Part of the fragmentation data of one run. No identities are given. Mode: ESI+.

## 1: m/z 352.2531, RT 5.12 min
280.300 100
316.277 87
352.253 48
280.335 6
223.272 5
60.081 4
69.071 4
223.250 3
228.174 3

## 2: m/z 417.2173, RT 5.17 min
119.086 100
120.089 64
121.092 16
91.055 2

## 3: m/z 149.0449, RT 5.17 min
91.058 100
93.037 54
121.029 53
149.045 45
73.047 45
75.027 33
65.039 19
121.038 14
67.987 10

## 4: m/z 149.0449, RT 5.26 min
91.058 100
121.029 71
93.037 60
149.045 48
73.047 47
75.027 37
65.039 20
121.037 15

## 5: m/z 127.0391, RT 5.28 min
127.039 100
71.050 12
55.018 11
109.029 7
99.044 6
81.034 5
67.936 5
86.097 5

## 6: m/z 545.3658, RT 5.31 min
545.366 100
223.186 16
503.315 14
447.440 7
266.293 6
262.805 6

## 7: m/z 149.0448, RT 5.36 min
91.058 100
121.029 68
73.047 60
149.044 55
93.037 38
75.027 31
65.039 23
121.037 13
105.034 13

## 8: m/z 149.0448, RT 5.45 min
91.058 100
121.029 76
149.044 66
93.037 61
73.047 58
75.027 33
65.039 29
121.038 16
101.999 15
75.035 12

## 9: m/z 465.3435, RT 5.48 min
74.097 100
308.197 85
57.071 60
392.254 50
374.243 47
207.113 18
224.139 12
220.791 9
220.817 5
52.035 3
162.132 3
106.946 3

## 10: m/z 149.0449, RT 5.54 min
91.058 100
121.029 66
73.047 43
149.045 41
93.037 40
65.039 27
121.038 21
75.027 20
59.044 11
66.058 10

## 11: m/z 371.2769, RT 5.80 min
371.277 100
91.058 19
285.009 8
74.097 7
136.062 7
73.047 6
149.900 5
309.073 5
194.798 5
143.049 4

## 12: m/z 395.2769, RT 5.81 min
395.276 100
303.330 8
148.994 7
69.070 6
71.041 6

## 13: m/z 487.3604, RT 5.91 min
487.355 100
429.319 23
219.250 19
303.315 4
88.068 3
74.097 3
265.922 3
56.892 3
213.799 3
158.912 3

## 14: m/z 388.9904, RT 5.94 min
194.009 100
222.004 96
136.022 16
162.037 7
167.994 5
160.021 4
179.994 3
189.024 2
165.978 2

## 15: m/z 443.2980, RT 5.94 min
443.296 100
218.882 31
385.291 14
303.335 5
416.837 4
381.298 3
243.981 3
152.098 3

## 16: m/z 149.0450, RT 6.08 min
121.028 100
91.058 79
73.047 35
149.045 29
93.037 27
75.027 25
93.071 24
65.039 21
137.970 17

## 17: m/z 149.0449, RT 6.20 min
121.029 100
91.058 98
149.045 43
73.047 42
93.037 34
79.055 31
93.070 31
62.933 27

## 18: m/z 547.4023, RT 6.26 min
74.097 100
362.188 20
57.071 11
306.125 10
418.250 9
250.063 5
474.313 3

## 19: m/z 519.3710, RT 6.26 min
362.188 100
306.125 50
418.250 41
250.063 28
474.313 11
57.071 7

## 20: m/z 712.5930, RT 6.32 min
74.097 100
57.071 12
576.627 7
294.269 5
52.950 5

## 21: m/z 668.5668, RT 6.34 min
74.097 100
303.334 12
57.071 12
585.394 4
322.132 4
65.895 4

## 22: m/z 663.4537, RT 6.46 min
495.265 100
439.203 68
383.140 56
551.327 52
327.078 39
57.071 28
607.390 10
652.273 6
240.193 5
348.949 5
255.240 5
375.026 5
170.065 5

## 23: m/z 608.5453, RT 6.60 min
74.097 100
57.071 11
147.942 5
107.911 5
243.254 4

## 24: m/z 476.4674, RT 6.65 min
74.097 100
57.071 9
303.319 6
125.053 5
66.963 5
178.915 5
167.067 4

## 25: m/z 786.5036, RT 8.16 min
184.073 100
786.501 42
167.980 20
185.077 20
86.097 16
124.938 12
186.078 9
125.000 9
185.990 8
439.220 6
441.234 6
325.211 5
87.100 5
461.201 5

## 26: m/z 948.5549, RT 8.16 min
828.513 100
786.505 23
286.990 23
124.938 21
209.990 18
441.236 17
439.220 17
461.203 14
228.001 13
463.219 13
548.273 11
546.256 11
743.456 9
167.980 9

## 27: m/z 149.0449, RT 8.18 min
91.058 100
149.045 58
121.028 56
73.047 36
75.027 30
93.037 29
82.946 23

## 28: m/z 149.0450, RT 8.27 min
91.058 100
121.029 77
149.045 67
93.037 42
73.047 34
75.027 25
65.039 24
121.038 18

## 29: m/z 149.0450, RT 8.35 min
91.058 100
121.029 64
93.037 52
73.047 35
149.045 34
75.027 26
113.964 20
65.039 16
121.038 15
115.970 12
75.935 11

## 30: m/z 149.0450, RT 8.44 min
91.058 100
121.029 57
93.037 48
149.045 45
73.047 35
75.027 28
65.039 17
72.938 16
143.926 15
131.974 14

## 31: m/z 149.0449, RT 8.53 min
91.058 100
149.045 60
93.037 57
121.029 53
73.047 44
75.027 38
115.970 36
131.974 21
113.964 20
143.926 18
138.987 17
65.039 14
121.039 14

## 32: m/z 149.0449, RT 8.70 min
91.058 100
149.044 63
93.037 52
115.970 38
121.028 37
73.047 30
107.906 29
75.027 24
143.927 22
138.986 17
131.974 16
116.966 14
121.038 14
125.916 13

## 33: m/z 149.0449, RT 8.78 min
91.058 100
149.044 54
93.037 43
73.048 40
121.029 36
115.970 35
75.027 24
116.967 17
125.917 16
107.907 15
143.928 14
138.986 13
79.950 13
65.039 11

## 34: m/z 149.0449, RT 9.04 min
91.058 100
149.044 52
73.047 46
93.037 42
121.029 32
75.027 26
115.970 21
107.906 13
143.927 12
121.039 10
99.125 9
127.953 9
59.937 8
138.986 8

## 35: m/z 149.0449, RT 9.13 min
91.058 100
149.045 56
93.038 46
121.029 43
73.047 38
115.970 26
75.027 25
116.966 14
65.039 14
138.986 11
107.906 11
131.032 10
135.086 9
53.985 8

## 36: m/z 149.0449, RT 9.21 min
91.058 100
149.045 56
93.037 52
73.047 49
121.029 39
75.027 36
115.970 21
107.906 17
65.039 12
138.986 12
143.928 12
138.021 9

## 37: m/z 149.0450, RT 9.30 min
91.058 100
149.045 58
73.047 43
93.037 43
121.029 38
75.027 30
115.970 18
65.039 16
121.039 15
107.906 11
103.972 9
79.950 8
125.915 8

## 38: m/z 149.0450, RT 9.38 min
91.058 100
149.045 51
73.047 45
93.037 37
121.029 33
75.027 29
115.970 19
116.967 14
138.987 13
133.885 9
50.010 8
72.907 7

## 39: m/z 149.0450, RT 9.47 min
91.058 100
149.045 58
93.038 39
121.029 37
73.047 37
75.027 27
115.970 18
107.906 10
65.039 10
121.038 9

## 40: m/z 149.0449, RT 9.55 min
91.058 100
149.045 56
93.037 55
73.047 49
121.029 37
75.027 25
115.970 21
65.039 16
116.966 11
121.037 9
138.986 8

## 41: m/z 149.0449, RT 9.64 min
91.058 100
73.047 49
149.044 48
93.037 33
75.027 28
121.029 28
115.970 14
131.032 8
66.949 8

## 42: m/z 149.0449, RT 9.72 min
91.058 100
93.037 59
149.045 54
73.047 47
121.029 45
75.027 26
115.970 20
138.987 12
116.966 10
79.949 9
121.038 9
111.045 9

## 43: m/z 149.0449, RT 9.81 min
91.058 100
149.045 59
93.037 50
121.029 38
73.047 35
75.027 26
115.970 22
116.967 12
65.039 11
136.002 9
84.029 8

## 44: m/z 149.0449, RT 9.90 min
91.058 100
93.037 64
149.045 62
73.047 54
121.028 34
75.027 32
65.039 12
116.966 12
138.986 9
121.038 9
98.943 8
117.989 8
102.898 8

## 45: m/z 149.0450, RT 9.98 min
91.058 100
149.045 73
93.037 47
73.047 44
121.028 32
115.970 30
75.027 28
116.966 15
133.015 8
81.001 8
115.860 8
103.987 7

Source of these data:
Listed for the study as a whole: Botrytis cinerea, Bacillus subtilis
Acquired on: Q Exactive HF
Method: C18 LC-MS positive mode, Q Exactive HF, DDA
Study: Botrytis-Bacillus - Interaction
MassIVE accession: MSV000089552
